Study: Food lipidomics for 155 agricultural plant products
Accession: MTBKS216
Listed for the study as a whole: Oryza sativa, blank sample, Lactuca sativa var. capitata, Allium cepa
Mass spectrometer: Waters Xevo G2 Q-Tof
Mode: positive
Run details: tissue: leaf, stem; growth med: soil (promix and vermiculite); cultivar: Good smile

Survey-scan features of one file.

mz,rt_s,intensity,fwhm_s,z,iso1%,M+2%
1062.937,522,4.4e2,2,-,-,-
872.648,522,3.8e2,4,-,-,-
118.084,522,3.4e2,5,-,-,-
893.539,522,1.2e3,8,-,-,-
410.394,522,7.2e2,3,-,-,-
801.757,522,6.3e2,4,-,-,-
1061.889,522,5.4e2,5,-,-,-
892.548,522,3.2e2,5,-,-,-
782.558,523,6.8e2,6,-,-,-
780.547,523,6.6e2,7,-,-,-
968.848,523,6.3e2,2,-,-,-
904.799,523,3.5e2,3,-,-,-
967.852,523,3.4e2,4,-,-,-
714.501,523,1.6e3,21,-,-,-
888.788,523,9.5e2,1,-,-,-
894.558,523,4.6e2,2,-,-,-
747.609,523,3.7e2,3,-,-,-
889.818,523,3.5e2,3,-,-,-
783.574,523,3.2e2,5,-,-,-
718.547,523,3.1e2,2,-,-,-
929.825,523,5.0e2,8,-,-,-
874.668,523,4.5e2,1,-,-,-
241.199,523,3.9e2,2,-,-,-
704.624,523,1.2e3,5,-,-,-
692.506,523,3.1e2,2,-,-,-
939.824,524,6.5e2,5,-,-,-
149.924,524,6.3e2,1,-,-,-
129.102,524,5.4e2,1,-,-,-
938.801,524,1.2e3,3,-,-,-
409.382,524,1.1e3,12,-,-,-
965.821,524,4.6e2,2,-,-,-
888.804,524,1.1e3,3,-,-,-
688.486,524,8.6e2,6,-,-,-
689.484,524,6.6e2,2,-,-,-
756.559,524,5.2e2,6,-,-,-
678.624,524,5.0e2,2,-,-,-
575.507,524,4.7e2,1,-,-,-
713.690,524,4.3e2,2,-,-,-
796.774,524,3.2e2,3,-,-,-
149.933,524,8.4e2,16,-,-,-
